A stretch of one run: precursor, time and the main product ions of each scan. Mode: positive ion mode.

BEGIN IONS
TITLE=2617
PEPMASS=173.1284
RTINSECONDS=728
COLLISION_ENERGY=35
78.8957 6
99.0307 5
111.9361 4
115.1474 16
116.9308 14
127.1706 43
143.0848 20
145.1529 62
149.8148 19
153.1361 5
155.1387 100
156.0730 31
158.1745 5
164.0922 87
END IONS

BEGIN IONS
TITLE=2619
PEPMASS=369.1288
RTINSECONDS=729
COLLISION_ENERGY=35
129.1070 15
147.1694 7
149.1971 7
165.2114 47
187.1635 9
217.0583 9
223.2663 10
230.9572 6
237.2565 19
245.1449 5
246.2194 14
249.1503 12
254.1684 6
263.2559 7
266.0710 6
287.1770 8
295.3247 59
307.2948 5
312.0820 32
314.8178 6
318.9054 13
323.0970 42
326.2072 21
327.0732 69
328.1025 9
339.9769 6
351.2744 100
352.4300 10
END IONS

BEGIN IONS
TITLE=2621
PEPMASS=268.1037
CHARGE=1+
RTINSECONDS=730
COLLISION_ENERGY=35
136.0795 100
END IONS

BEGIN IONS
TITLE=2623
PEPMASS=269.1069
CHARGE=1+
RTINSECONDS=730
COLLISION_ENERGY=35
136.1195 75
137.0961 100
END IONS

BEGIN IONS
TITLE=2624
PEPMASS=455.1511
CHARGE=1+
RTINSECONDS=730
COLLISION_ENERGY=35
175.8255 5
176.9790 6
231.1451 4
268.1277 100
290.2626 6
292.1188 7
298.1070 6
301.2592 7
320.2404 6
326.2264 40
341.0949 14
401.0449 6
408.8355 11
410.1299 4
423.0058 9
436.9674 32
437.9657 10
END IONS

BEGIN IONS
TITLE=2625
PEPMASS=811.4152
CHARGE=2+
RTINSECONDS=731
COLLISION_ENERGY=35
666.2029 14
680.2513 49
681.0067 17
722.7910 13
723.4785 4
728.0828 6
736.8090 100
737.5761 25
788.3123 15
788.9581 6
793.5739 13
1066.4567 8
1164.5662 8
1165.4779 22
1166.3994 5
1221.8915 5
1222.6169 5
END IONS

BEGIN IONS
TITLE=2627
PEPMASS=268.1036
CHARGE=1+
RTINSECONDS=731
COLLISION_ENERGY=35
136.1042 100
END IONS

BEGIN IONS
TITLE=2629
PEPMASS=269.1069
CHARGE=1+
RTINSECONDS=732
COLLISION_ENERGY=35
136.0656 85
137.0638 100
END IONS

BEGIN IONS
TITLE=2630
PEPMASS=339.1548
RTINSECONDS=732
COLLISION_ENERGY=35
160.1398 100
177.0393 68
207.1165 8
227.0904 8
322.0886 59
END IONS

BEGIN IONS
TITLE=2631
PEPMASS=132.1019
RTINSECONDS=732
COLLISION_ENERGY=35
86.1649 100
END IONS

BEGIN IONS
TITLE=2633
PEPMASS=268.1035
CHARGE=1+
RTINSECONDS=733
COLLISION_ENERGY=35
136.0903 100
END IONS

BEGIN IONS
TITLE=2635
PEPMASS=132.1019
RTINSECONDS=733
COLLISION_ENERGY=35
86.1106 100
END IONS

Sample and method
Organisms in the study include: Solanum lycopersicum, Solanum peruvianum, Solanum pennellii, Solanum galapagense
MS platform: LTQ-FT (Thermo Fisher Scientific)
Sample: cultivar: Micro-Tom; organism: Solanum lycopersicum; tissue: fruit
Study: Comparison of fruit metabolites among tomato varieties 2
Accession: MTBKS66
